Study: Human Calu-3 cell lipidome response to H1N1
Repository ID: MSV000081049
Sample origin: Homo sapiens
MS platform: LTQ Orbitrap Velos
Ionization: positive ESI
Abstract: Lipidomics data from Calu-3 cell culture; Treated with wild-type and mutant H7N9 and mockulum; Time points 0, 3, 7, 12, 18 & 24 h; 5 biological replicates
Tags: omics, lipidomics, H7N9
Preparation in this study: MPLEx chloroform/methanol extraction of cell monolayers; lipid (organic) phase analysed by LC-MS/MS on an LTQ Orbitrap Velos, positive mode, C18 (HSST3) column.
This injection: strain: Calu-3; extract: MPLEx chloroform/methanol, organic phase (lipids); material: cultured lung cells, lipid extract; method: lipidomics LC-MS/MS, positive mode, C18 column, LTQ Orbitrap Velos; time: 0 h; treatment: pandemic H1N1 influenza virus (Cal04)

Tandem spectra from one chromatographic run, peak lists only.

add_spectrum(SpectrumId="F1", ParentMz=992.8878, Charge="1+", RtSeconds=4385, mass=np.array([597.590, 625.551, 626.625, 647.675, 707.587, 709.688, 710.672, 711.759, 735.729, 975.938]), rel_int=np.array([18, 72, 23, 99, 15, 100, 52, 18, 21, 73]))

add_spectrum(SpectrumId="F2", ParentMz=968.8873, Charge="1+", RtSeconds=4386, mass=np.array([600.696, 619.772, 683.625, 684.806, 685.744, 686.734, 908.773, 950.127, 950.922, 951.989]), rel_int=np.array([14, 13, 9, 20, 25, 10, 10, 13, 28, 100]))

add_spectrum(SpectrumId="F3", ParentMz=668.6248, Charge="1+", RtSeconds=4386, mass=np.array([173.880, 191.121, 207.959, 233.257, 264.750, 283.259, 311.290, 548.916, 552.858, 576.760]), rel_int=np.array([11, 12, 12, 12, 16, 58, 100, 12, 26, 15]))

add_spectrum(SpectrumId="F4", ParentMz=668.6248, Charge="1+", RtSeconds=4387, mass=np.array([301.340, 574.662, 611.793, 624.189, 626.443, 640.766, 659.514]), rel_int=np.array([54, 58, 64, 36, 89, 100, 62]))

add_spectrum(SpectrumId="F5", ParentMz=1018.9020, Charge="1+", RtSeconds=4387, mass=np.array([95.085, 390.030, 611.221, 624.485, 651.514, 723.366, 736.625, 761.651, 762.675, 836.161]), rel_int=np.array([67, 100, 49, 60, 55, 56, 56, 50, 45, 48]))

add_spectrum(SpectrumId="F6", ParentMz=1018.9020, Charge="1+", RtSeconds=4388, mass=np.array([651.653, 673.653, 711.885, 719.608, 734.732, 735.713, 736.887, 958.950, 1001.117, 1002.063]), rel_int=np.array([23, 100, 22, 27, 29, 21, 37, 21, 75, 71]))

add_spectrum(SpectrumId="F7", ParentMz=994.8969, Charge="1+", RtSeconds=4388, mass=np.array([314.881, 315.896, 316.899, 358.944, 399.991, 400.991, 540.869, 624.962, 641.962, 642.968]), rel_int=np.array([15, 13, 77, 7, 13, 100, 10, 14, 9, 24]))

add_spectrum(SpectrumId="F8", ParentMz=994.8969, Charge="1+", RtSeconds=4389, mass=np.array([639.667, 645.632, 647.823, 648.650, 649.614, 709.801, 711.737, 976.219, 977.321, 977.966]), rel_int=np.array([6, 21, 17, 26, 22, 5, 5, 7, 11, 100]))

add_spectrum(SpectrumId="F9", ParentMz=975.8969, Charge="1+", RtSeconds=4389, mass=np.array([95.084, 97.100, 109.100, 577.510, 578.514, 591.524, 592.529, 675.618, 676.622, 702.637]), rel_int=np.array([52, 35, 39, 39, 49, 37, 59, 49, 100, 81]))

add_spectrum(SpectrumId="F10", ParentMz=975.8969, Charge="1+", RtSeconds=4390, mass=np.array([577.577, 578.588, 591.589, 592.598, 662.780, 675.676, 676.674, 688.670, 702.715, 958.941]), rel_int=np.array([42, 68, 39, 57, 41, 46, 100, 37, 89, 75]))

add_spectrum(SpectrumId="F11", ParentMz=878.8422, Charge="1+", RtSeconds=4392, mass=np.array([577.616, 578.646, 579.636, 605.538, 695.754, 766.588, 819.703, 860.872, 861.597, 869.979]), rel_int=np.array([33, 25, 70, 80, 23, 13, 100, 24, 28, 17]))

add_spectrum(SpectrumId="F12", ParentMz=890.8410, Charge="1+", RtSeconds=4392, mass=np.array([580.630, 591.639, 603.780, 652.847, 830.553, 854.733, 857.061, 872.981, 873.875, 882.009]), rel_int=np.array([21, 28, 23, 19, 42, 27, 24, 100, 33, 22]))

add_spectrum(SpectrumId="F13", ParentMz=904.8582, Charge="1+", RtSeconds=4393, mass=np.array([545.436, 577.864, 579.722, 604.618, 605.633, 606.616, 632.681, 846.807, 887.047, 888.465]), rel_int=np.array([12, 21, 13, 39, 22, 100, 35, 18, 31, 40]))

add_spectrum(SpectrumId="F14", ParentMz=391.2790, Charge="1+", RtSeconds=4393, mass=np.array([113.118, 148.956, 167.030, 261.127, 279.164, 291.205, 331.340, 355.350, 363.342, 373.261]), rel_int=np.array([19, 75, 26, 32, 100, 5, 5, 9, 8, 21]))

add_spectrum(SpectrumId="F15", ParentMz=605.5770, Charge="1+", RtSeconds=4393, mass=np.array([93.069, 95.084, 97.100, 109.100, 111.115, 121.100, 123.115, 135.115, 149.130, 279.110]), rel_int=np.array([19, 100, 76, 59, 33, 33, 29, 37, 18, 26]))

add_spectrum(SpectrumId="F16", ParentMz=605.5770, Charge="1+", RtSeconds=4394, mass=np.array([149.122, 239.227, 247.248, 265.219, 267.274, 275.346, 293.306, 303.225, 321.363, 349.280]), rel_int=np.array([13, 9, 18, 67, 48, 16, 100, 13, 12, 38]))

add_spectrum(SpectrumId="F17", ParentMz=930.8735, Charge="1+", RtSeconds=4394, mass=np.array([577.557, 603.637, 629.749, 631.778, 657.679, 674.404, 818.890, 870.722, 912.975, 914.043]), rel_int=np.array([8, 47, 11, 100, 13, 10, 9, 20, 37, 71]))

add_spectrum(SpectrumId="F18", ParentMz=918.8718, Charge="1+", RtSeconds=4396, mass=np.array([634.665, 646.682, 667.422, 859.732, 860.635, 861.828, 883.270, 901.314, 902.090, 902.865]), rel_int=np.array([35, 81, 43, 55, 36, 35, 34, 53, 82, 100]))

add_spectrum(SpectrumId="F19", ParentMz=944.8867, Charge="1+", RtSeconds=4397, mass=np.array([448.439, 474.389, 621.636, 645.719, 671.517, 886.773, 926.391, 927.161, 927.937, 939.527]), rel_int=np.array([20, 23, 21, 48, 21, 26, 39, 47, 100, 24]))

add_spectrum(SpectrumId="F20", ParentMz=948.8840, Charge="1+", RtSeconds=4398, mass=np.array([95.084, 109.100, 549.480, 563.494, 577.510, 649.604, 661.604, 663.619, 675.618, 677.635]), rel_int=np.array([41, 27, 26, 44, 46, 75, 23, 28, 100, 29]))

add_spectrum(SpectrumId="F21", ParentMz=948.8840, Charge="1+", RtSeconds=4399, mass=np.array([563.556, 577.622, 591.633, 649.756, 661.727, 663.749, 667.707, 675.691, 677.747, 932.073]), rel_int=np.array([38, 36, 25, 76, 24, 52, 64, 100, 46, 21]))

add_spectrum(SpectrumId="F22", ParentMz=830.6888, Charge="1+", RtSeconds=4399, mass=np.array([184.145, 578.510, 732.768, 744.885, 778.853, 794.082, 794.831, 795.984, 799.431, 813.012]), rel_int=np.array([97, 75, 26, 22, 38, 35, 24, 41, 31, 100]))

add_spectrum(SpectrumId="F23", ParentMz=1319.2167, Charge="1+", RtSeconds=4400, mass=np.array([1034.311, 1233.431, 1245.753, 1260.547, 1261.474, 1278.841, 1284.432, 1301.228, 1302.089, 1303.392]), rel_int=np.array([35, 23, 33, 41, 56, 37, 64, 100, 37, 27]))

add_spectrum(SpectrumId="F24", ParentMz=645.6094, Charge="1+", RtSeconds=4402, mass=np.array([95.084, 97.100, 109.100, 111.115, 121.099, 123.115, 125.131, 135.115, 149.130, 645.613]), rel_int=np.array([28, 100, 22, 52, 10, 12, 11, 9, 5, 9]))

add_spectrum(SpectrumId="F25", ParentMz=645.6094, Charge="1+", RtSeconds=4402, mass=np.array([179.209, 205.165, 233.274, 307.314, 345.389, 363.374, 373.417, 389.423, 391.469, 627.726]), rel_int=np.array([11, 11, 12, 16, 32, 100, 14, 11, 42, 20]))

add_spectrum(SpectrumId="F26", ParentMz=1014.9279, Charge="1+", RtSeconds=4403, mass=np.array([95.084, 97.100, 109.100, 121.100, 135.115, 265.249, 603.526, 631.557, 687.619, 715.650]), rel_int=np.array([25, 17, 21, 14, 14, 24, 47, 32, 35, 100]))

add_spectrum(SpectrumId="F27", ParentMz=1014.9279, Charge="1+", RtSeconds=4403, mass=np.array([603.544, 605.557, 631.583, 659.652, 687.695, 713.810, 715.691, 741.711, 979.917, 997.978]), rel_int=np.array([44, 6, 35, 6, 42, 5, 100, 3, 3, 35]))

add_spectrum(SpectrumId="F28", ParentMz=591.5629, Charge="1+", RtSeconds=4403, mass=np.array([95.084, 97.100, 109.100, 111.115, 121.100, 123.115, 135.115, 265.249, 430.947, 591.565]), rel_int=np.array([47, 100, 41, 49, 22, 18, 23, 17, 25, 39]))

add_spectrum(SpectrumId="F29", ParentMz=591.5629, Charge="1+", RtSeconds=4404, mass=np.array([253.256, 281.295, 307.229, 309.348, 335.413, 531.283, 533.325, 572.741, 573.754, 574.511]), rel_int=np.array([21, 32, 16, 28, 26, 14, 18, 18, 68, 100]))

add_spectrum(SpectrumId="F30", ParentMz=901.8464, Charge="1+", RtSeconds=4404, mass=np.array([95.084, 97.100, 109.100, 111.115, 121.100, 123.115, 135.115, 149.130, 184.071, 257.244]), rel_int=np.array([69, 100, 41, 42, 44, 26, 36, 24, 46, 40]))

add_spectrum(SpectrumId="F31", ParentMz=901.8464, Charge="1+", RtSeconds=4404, mass=np.array([563.656, 577.524, 591.732, 617.663, 619.616, 631.585, 645.651, 659.761, 673.754, 883.880]), rel_int=np.array([39, 10, 18, 12, 72, 12, 100, 16, 14, 23]))

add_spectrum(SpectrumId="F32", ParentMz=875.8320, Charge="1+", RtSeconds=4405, mass=np.array([95.084, 97.100, 109.099, 111.116, 123.116, 184.071, 229.213, 257.244, 285.276, 313.306]), rel_int=np.array([16, 52, 14, 25, 12, 30, 42, 100, 18, 17]))

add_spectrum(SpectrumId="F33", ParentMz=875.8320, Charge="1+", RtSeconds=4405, mass=np.array([524.277, 537.777, 563.533, 591.487, 593.733, 619.623, 633.782, 647.718, 649.409, 803.861]), rel_int=np.array([11, 7, 31, 15, 13, 100, 8, 52, 6, 9]))

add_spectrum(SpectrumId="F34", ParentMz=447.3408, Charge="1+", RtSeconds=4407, mass=np.array([141.149, 148.979, 289.062, 307.237, 313.962, 338.019, 418.962, 429.414, 430.300]), rel_int=np.array([75, 7, 100, 26, 3, 3, 4, 17, 12]))

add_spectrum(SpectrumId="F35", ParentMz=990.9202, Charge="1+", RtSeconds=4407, mass=np.array([95.084, 109.100, 578.514, 579.516, 606.545, 689.628, 690.638, 691.640, 716.652, 717.657]), rel_int=np.array([49, 36, 49, 39, 32, 39, 80, 100, 39, 59]))

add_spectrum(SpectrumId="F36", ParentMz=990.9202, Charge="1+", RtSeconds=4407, mass=np.array([578.577, 579.580, 606.603, 607.675, 689.705, 690.702, 691.682, 716.680, 717.713, 973.985]), rel_int=np.array([56, 44, 47, 31, 52, 92, 100, 44, 51, 59]))

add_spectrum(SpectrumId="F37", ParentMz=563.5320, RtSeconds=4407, mass=np.array([95.084, 97.100, 99.116, 109.100, 111.115, 135.115, 247.238, 265.249, 323.289, 563.531]), rel_int=np.array([16, 36, 6, 12, 19, 7, 7, 9, 6, 100]))

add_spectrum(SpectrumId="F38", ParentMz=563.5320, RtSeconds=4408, mass=np.array([263.297, 297.227, 307.373, 323.380, 503.331, 518.457, 544.927, 545.589, 546.358, 554.494]), rel_int=np.array([40, 26, 100, 22, 22, 20, 21, 66, 21, 32]))

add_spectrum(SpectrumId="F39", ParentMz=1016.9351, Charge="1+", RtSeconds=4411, mass=np.array([95.084, 97.100, 109.100, 121.100, 265.248, 604.529, 605.532, 715.648, 716.652, 717.656]), rel_int=np.array([31, 20, 19, 18, 18, 47, 40, 21, 78, 100]))

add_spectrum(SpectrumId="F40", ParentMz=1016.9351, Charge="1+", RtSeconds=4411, mass=np.array([603.680, 604.589, 605.597, 632.653, 688.721, 715.737, 716.745, 717.709, 999.054, 1000.005]), rel_int=np.array([23, 56, 36, 22, 19, 34, 100, 88, 33, 58]))

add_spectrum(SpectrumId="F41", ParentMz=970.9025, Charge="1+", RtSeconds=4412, mass=np.array([600.551, 601.597, 671.773, 687.718, 688.619, 697.723, 712.703, 713.734, 952.887, 954.007]), rel_int=np.array([26, 20, 19, 22, 17, 25, 18, 25, 59, 100]))

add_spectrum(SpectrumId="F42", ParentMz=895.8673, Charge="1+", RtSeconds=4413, mass=np.array([563.762, 608.799, 621.689, 784.003, 836.232, 859.773, 863.029, 867.790, 877.863, 878.707]), rel_int=np.array([13, 16, 14, 28, 19, 14, 14, 13, 51, 100]))

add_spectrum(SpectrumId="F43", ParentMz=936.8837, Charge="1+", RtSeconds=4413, mass=np.array([551.663, 579.668, 607.745, 635.740, 641.578, 653.773, 663.732, 691.734, 876.496, 918.957]), rel_int=np.array([9, 24, 19, 32, 8, 9, 100, 11, 10, 33]))

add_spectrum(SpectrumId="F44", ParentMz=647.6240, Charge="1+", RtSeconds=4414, mass=np.array([95.084, 97.100, 109.100, 111.115, 121.100, 123.115, 125.131, 135.115, 441.284, 647.629]), rel_int=np.array([33, 100, 26, 50, 7, 14, 11, 8, 16, 31]))

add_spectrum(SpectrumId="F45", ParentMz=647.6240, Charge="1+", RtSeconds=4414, mass=np.array([279.270, 281.310, 307.321, 335.416, 373.368, 391.450, 441.317, 559.685, 591.504, 629.452]), rel_int=np.array([13, 7, 10, 9, 33, 100, 27, 7, 16, 10]))

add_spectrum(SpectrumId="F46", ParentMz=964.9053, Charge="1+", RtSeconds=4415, mass=np.array([95.084, 109.100, 577.509, 578.514, 579.517, 663.614, 664.622, 665.625, 690.637, 691.640]), rel_int=np.array([46, 34, 31, 81, 72, 29, 77, 97, 70, 100]))

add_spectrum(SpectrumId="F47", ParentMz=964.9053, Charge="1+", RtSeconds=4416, mass=np.array([577.596, 578.553, 579.594, 663.707, 664.748, 665.774, 689.689, 690.690, 691.687, 947.935]), rel_int=np.array([38, 100, 84, 46, 83, 94, 19, 70, 89, 28]))

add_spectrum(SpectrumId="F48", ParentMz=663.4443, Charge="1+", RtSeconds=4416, mass=np.array([551.343, 607.421]), rel_int=np.array([15, 100]))

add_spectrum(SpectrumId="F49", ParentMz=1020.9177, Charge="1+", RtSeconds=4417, mass=np.array([625.635, 651.622, 663.650, 675.769, 735.816, 737.787, 738.668, 763.882, 1003.160, 1003.937]), rel_int=np.array([25, 12, 49, 100, 18, 52, 27, 13, 13, 60]))

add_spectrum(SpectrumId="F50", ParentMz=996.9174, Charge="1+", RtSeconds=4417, mass=np.array([160.062, 233.740, 245.970, 298.263, 325.752, 333.370, 419.311, 745.498, 836.262, 924.308]), rel_int=np.array([21, 23, 24, 24, 20, 23, 20, 100, 22, 21]))

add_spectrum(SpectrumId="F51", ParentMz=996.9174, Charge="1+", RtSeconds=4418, mass=np.array([613.676, 647.672, 650.631, 712.885, 713.644, 723.709, 738.720, 739.667, 978.856, 979.960]), rel_int=np.array([6, 30, 5, 6, 6, 7, 5, 5, 13, 100]))

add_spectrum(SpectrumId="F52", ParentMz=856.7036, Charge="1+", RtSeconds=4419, mass=np.array([183.984, 592.630, 600.662, 796.726, 797.770, 813.094, 820.956, 838.485, 839.196, 839.876]), rel_int=np.array([100, 5, 2, 2, 4, 3, 2, 12, 10, 6]))

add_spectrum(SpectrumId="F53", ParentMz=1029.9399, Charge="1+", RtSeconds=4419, mass=np.array([95.084, 97.100, 109.100, 135.115, 617.543, 618.545, 702.638, 716.655, 729.664, 730.669]), rel_int=np.array([45, 33, 32, 19, 24, 46, 32, 36, 38, 100]))

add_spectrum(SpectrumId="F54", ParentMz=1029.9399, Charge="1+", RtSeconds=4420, mass=np.array([617.723, 618.619, 632.714, 702.754, 715.836, 716.753, 729.743, 730.856, 1012.029, 1013.141]), rel_int=np.array([47, 43, 29, 45, 29, 53, 32, 100, 36, 81]))

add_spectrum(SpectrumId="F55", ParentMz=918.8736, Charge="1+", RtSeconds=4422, mass=np.array([480.557, 645.611, 719.025, 776.915, 842.779, 861.025, 882.783, 883.477, 900.873, 901.980]), rel_int=np.array([31, 54, 27, 39, 29, 36, 39, 36, 44, 100]))

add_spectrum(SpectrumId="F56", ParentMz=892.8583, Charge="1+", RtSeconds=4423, mass=np.array([371.073, 585.719, 591.667, 592.726, 635.955, 679.674, 833.618, 854.321, 874.931, 875.899]), rel_int=np.array([16, 17, 26, 17, 26, 27, 30, 18, 100, 32]))

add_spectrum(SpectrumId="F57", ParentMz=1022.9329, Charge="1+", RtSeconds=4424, mass=np.array([611.682, 673.830, 675.801, 676.915, 765.777, 938.092, 962.422, 1004.232, 1005.136, 1006.084]), rel_int=np.array([15, 8, 30, 5, 6, 6, 6, 15, 24, 100]))

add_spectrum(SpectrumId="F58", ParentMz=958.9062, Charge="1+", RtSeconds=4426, mass=np.array([577.678, 603.691, 631.682, 657.676, 659.624, 685.763, 687.794, 940.487, 941.121, 942.037]), rel_int=np.array([44, 30, 86, 35, 94, 30, 21, 29, 32, 100]))

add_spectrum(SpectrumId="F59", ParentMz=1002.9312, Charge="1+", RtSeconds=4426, mass=np.array([95.084, 97.100, 109.100, 265.249, 604.529, 618.543, 690.638, 703.649, 704.652, 730.669]), rel_int=np.array([32, 21, 22, 17, 26, 18, 21, 42, 100, 18]))

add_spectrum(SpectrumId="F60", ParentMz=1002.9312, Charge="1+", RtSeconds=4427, mass=np.array([592.644, 603.578, 604.582, 617.754, 676.730, 690.759, 702.708, 703.732, 704.726, 987.016]), rel_int=np.array([17, 26, 32, 16, 18, 25, 21, 54, 100, 38]))

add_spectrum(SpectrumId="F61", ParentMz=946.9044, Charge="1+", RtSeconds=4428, mass=np.array([563.686, 577.674, 617.489, 619.705, 647.852, 661.591, 673.726, 703.833, 911.351, 929.796]), rel_int=np.array([23, 19, 11, 10, 16, 12, 16, 9, 29, 100]))

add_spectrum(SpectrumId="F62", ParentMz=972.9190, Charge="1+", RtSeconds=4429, mass=np.array([589.555, 673.724, 687.809, 699.765, 896.782, 912.849, 937.288, 954.299, 955.214, 956.028]), rel_int=np.array([16, 100, 6, 7, 9, 12, 6, 6, 23, 76]))

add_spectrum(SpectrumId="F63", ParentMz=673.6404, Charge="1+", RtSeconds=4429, mass=np.array([95.084, 97.100, 109.100, 111.116, 121.100, 123.115, 125.131, 135.115, 265.249, 673.641]), rel_int=np.array([29, 100, 21, 56, 11, 11, 13, 9, 6, 11]))

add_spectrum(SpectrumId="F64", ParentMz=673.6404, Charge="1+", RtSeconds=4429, mass=np.array([191.190, 233.157, 247.231, 289.317, 307.384, 363.427, 391.442, 613.362, 655.624, 656.530]), rel_int=np.array([5, 4, 6, 7, 12, 5, 100, 9, 21, 6]))

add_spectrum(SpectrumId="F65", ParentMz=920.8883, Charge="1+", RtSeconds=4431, mass=np.array([504.431, 583.713, 639.611, 733.599, 850.630, 861.950, 866.237, 889.701, 892.756, 904.770]), rel_int=np.array([44, 42, 72, 39, 67, 45, 34, 34, 64, 100]))

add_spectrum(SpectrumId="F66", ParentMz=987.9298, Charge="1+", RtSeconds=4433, mass=np.array([425.187, 578.509, 603.543, 660.699, 687.722, 688.760, 927.601, 951.901, 969.513, 970.936]), rel_int=np.array([33, 39, 21, 26, 66, 76, 29, 26, 53, 100]))

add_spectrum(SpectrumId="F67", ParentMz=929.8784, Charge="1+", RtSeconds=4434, mass=np.array([95.084, 97.100, 109.100, 111.115, 121.099, 123.115, 135.115, 149.130, 257.244, 265.249]), rel_int=np.array([45, 100, 34, 56, 20, 23, 24, 21, 78, 20]))

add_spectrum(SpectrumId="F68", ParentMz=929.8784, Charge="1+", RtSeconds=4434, mass=np.array([563.550, 577.681, 619.685, 647.652, 655.807, 661.556, 673.661, 674.289, 687.779, 911.692]), rel_int=np.array([11, 21, 6, 69, 4, 4, 100, 7, 3, 6]))

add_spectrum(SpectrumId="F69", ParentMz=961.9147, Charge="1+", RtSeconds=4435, mass=np.array([699.722, 702.040, 724.786, 887.030, 901.551, 905.907, 917.477, 925.197, 944.947, 960.230]), rel_int=np.array([30, 27, 30, 38, 44, 44, 40, 28, 100, 81]))

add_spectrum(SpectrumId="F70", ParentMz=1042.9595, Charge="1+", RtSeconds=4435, mass=np.array([95.084, 97.100, 109.100, 265.248, 603.523, 631.556, 659.587, 687.617, 715.649, 743.680]), rel_int=np.array([32, 21, 21, 20, 18, 65, 33, 27, 59, 100]))

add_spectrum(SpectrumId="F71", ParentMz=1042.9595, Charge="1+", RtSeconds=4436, mass=np.array([603.638, 631.648, 659.733, 687.830, 689.789, 715.680, 741.724, 743.805, 1007.948, 1026.030]), rel_int=np.array([15, 75, 45, 20, 10, 90, 12, 100, 8, 28]))

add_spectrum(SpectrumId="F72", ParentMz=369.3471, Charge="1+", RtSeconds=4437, mass=np.array([95.084, 109.100, 123.115, 135.115, 147.115, 149.130, 161.130, 175.146, 215.176, 369.346]), rel_int=np.array([31, 37, 18, 44, 59, 25, 52, 23, 20, 100]))

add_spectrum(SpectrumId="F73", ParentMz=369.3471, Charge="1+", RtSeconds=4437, mass=np.array([135.097, 161.103, 175.135, 189.132, 203.167, 233.234, 243.186, 257.216, 259.235, 287.282]), rel_int=np.array([49, 64, 38, 50, 49, 65, 100, 58, 55, 72]))

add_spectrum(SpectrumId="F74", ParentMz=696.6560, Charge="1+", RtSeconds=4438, mass=np.array([93.915, 97.976, 133.084, 152.967, 180.900, 273.196, 309.270, 311.290, 331.660, 495.120]), rel_int=np.array([17, 19, 78, 18, 25, 20, 23, 100, 20, 20]))

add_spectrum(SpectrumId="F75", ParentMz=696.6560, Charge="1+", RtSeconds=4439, mass=np.array([311.281, 547.369, 618.105, 635.447, 638.768, 652.663, 679.231, 683.271]), rel_int=np.array([31, 19, 19, 19, 41, 30, 100, 15]))

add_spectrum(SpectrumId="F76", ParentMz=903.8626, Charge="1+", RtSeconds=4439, mass=np.array([95.084, 97.100, 109.100, 111.115, 184.071, 257.244, 285.274, 604.531, 647.620, 673.615]), rel_int=np.array([17, 34, 10, 18, 27, 100, 11, 18, 8, 6]))

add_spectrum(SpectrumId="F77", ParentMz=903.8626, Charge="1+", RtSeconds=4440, mass=np.array([537.636, 551.524, 563.628, 565.616, 591.656, 604.562, 619.672, 621.696, 635.687, 647.684]), rel_int=np.array([5, 13, 11, 4, 5, 4, 8, 7, 4, 100]))

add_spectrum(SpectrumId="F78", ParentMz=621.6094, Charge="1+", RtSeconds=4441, mass=np.array([225.216, 239.290, 335.201, 337.416, 433.297, 561.481, 563.556, 565.407, 603.485, 604.523]), rel_int=np.array([24, 21, 23, 26, 28, 32, 30, 91, 100, 67]))

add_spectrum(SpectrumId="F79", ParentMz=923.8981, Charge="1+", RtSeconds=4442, mass=np.array([538.863, 566.610, 650.853, 663.672, 678.776, 811.809, 881.729, 884.315, 905.719, 907.002]), rel_int=np.array([36, 22, 48, 17, 28, 41, 19, 21, 100, 24]))

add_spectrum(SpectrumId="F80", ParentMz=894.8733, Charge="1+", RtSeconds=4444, mass=np.array([95.085, 107.017, 129.878, 129.942, 134.942, 184.070, 195.030, 302.674, 360.125, 440.844]), rel_int=np.array([11, 6, 6, 6, 6, 100, 6, 6, 7, 7]))

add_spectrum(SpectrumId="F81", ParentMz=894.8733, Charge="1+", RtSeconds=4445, mass=np.array([597.564, 639.558, 711.700, 732.533, 835.611, 854.024, 859.722, 876.374, 877.074, 878.052]), rel_int=np.array([62, 27, 25, 25, 58, 53, 33, 51, 54, 100]))

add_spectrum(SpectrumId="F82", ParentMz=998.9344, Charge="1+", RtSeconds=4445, mass=np.array([118.106, 184.072, 264.255, 266.989, 278.159, 294.150, 411.972, 420.442, 669.011, 746.506]), rel_int=np.array([46, 52, 55, 57, 48, 48, 51, 53, 48, 100]))

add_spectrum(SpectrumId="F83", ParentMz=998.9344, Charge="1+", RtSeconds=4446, mass=np.array([628.701, 647.801, 713.816, 715.659, 716.825, 741.832, 939.086, 980.279, 981.435, 982.167]), rel_int=np.array([21, 17, 22, 23, 19, 16, 15, 32, 89, 100]))

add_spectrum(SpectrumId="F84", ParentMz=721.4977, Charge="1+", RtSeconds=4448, mass=np.array([184.071, 185.074]), rel_int=np.array([100, 9]))

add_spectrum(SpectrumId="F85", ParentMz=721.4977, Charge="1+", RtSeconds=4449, mass=np.array([183.992, 185.013, 594.081, 595.542, 661.307, 674.770, 703.080, 703.777, 704.549, 713.058]), rel_int=np.array([100, 10, 17, 17, 32, 10, 73, 32, 12, 10]))

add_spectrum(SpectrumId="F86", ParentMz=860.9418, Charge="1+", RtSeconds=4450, mass=np.array([184.063, 589.547, 800.548, 816.087, 824.793, 826.783, 830.750, 842.941, 843.924, 844.847]), rel_int=np.array([43, 26, 25, 19, 25, 35, 17, 68, 100, 23]))

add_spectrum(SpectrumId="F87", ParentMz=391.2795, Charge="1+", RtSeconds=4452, mass=np.array([113.068, 148.933, 166.961, 261.054, 279.099, 373.173]), rel_int=np.array([22, 77, 15, 18, 100, 6]))

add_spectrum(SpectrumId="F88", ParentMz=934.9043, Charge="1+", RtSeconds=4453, mass=np.array([551.463, 631.528, 653.774, 850.758, 875.186, 875.804, 890.502, 893.689, 917.783, 919.020]), rel_int=np.array([29, 27, 47, 37, 33, 49, 37, 38, 100, 91]))

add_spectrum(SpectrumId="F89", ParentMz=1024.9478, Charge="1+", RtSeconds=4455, mass=np.array([613.575, 675.748, 678.878, 703.837, 767.823, 940.016, 964.938, 1006.076, 1007.339, 1008.013]), rel_int=np.array([8, 21, 8, 8, 10, 9, 8, 14, 41, 100]))

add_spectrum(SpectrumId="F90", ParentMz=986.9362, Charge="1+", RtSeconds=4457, mass=np.array([575.609, 603.604, 687.731, 689.764, 713.765, 909.274, 951.719, 968.344, 969.011, 970.043]), rel_int=np.array([23, 38, 78, 14, 12, 16, 17, 22, 17, 100]))

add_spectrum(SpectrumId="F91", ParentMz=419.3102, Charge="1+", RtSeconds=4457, mass=np.array([95.084, 109.100, 111.091, 117.069, 123.079, 135.079, 149.021, 177.162, 401.244, 419.309]), rel_int=np.array([5, 8, 9, 6, 5, 28, 100, 4, 7, 22]))

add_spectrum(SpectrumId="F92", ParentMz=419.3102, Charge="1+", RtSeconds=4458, mass=np.array([85.082, 127.027, 148.953, 275.158, 293.152, 359.320, 361.242, 375.237, 401.266, 402.253]), rel_int=np.array([8, 49, 13, 100, 42, 6, 3, 4, 30, 13]))

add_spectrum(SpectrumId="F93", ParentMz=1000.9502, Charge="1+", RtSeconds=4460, mass=np.array([645.794, 689.645, 702.022, 729.840, 745.250, 889.033, 925.073, 965.167, 983.061, 983.983]), rel_int=np.array([19, 17, 25, 16, 16, 23, 20, 39, 100, 100]))

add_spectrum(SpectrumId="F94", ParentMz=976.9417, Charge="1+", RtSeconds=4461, mass=np.array([564.729, 621.803, 648.746, 649.729, 676.838, 677.782, 701.737, 702.804, 703.831, 959.844]), rel_int=np.array([9, 7, 7, 10, 15, 21, 8, 16, 41, 100]))

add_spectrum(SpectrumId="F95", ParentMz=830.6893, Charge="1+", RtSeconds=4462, mass=np.array([184.018, 566.543, 793.022, 812.612, 813.517]), rel_int=np.array([100, 3, 2, 7, 3]))

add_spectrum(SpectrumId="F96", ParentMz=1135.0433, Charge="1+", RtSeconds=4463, mass=np.array([497.285, 647.691, 692.698, 903.238, 977.153, 1059.799, 1099.079, 1117.255, 1118.231, 1120.043]), rel_int=np.array([16, 22, 15, 20, 23, 34, 23, 100, 24, 14]))

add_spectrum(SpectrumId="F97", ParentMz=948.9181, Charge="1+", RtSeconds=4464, mass=np.array([436.349, 549.540, 675.716, 835.784, 869.553, 907.388, 912.829, 930.455, 931.655, 939.585]), rel_int=np.array([33, 33, 38, 26, 33, 27, 62, 62, 100, 57]))

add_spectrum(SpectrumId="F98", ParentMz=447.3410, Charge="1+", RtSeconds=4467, mass=np.array([85.115, 99.108, 141.085, 289.072, 307.124, 387.287, 389.146, 429.281, 430.312, 431.108]), rel_int=np.array([10, 9, 57, 100, 24, 4, 3, 18, 7, 3]))

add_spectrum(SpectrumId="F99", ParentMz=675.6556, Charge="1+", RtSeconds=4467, mass=np.array([95.084, 97.100, 109.100, 111.115, 121.099, 123.115, 125.131, 135.115, 265.247, 675.655]), rel_int=np.array([35, 100, 24, 57, 9, 14, 14, 10, 6, 41]))

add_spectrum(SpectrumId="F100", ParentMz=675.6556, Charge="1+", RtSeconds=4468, mass=np.array([197.171, 289.313, 307.339, 373.439, 391.460, 393.476, 401.488, 419.476, 657.454, 658.510]), rel_int=np.array([15, 22, 45, 18, 48, 22, 26, 26, 100, 34]))
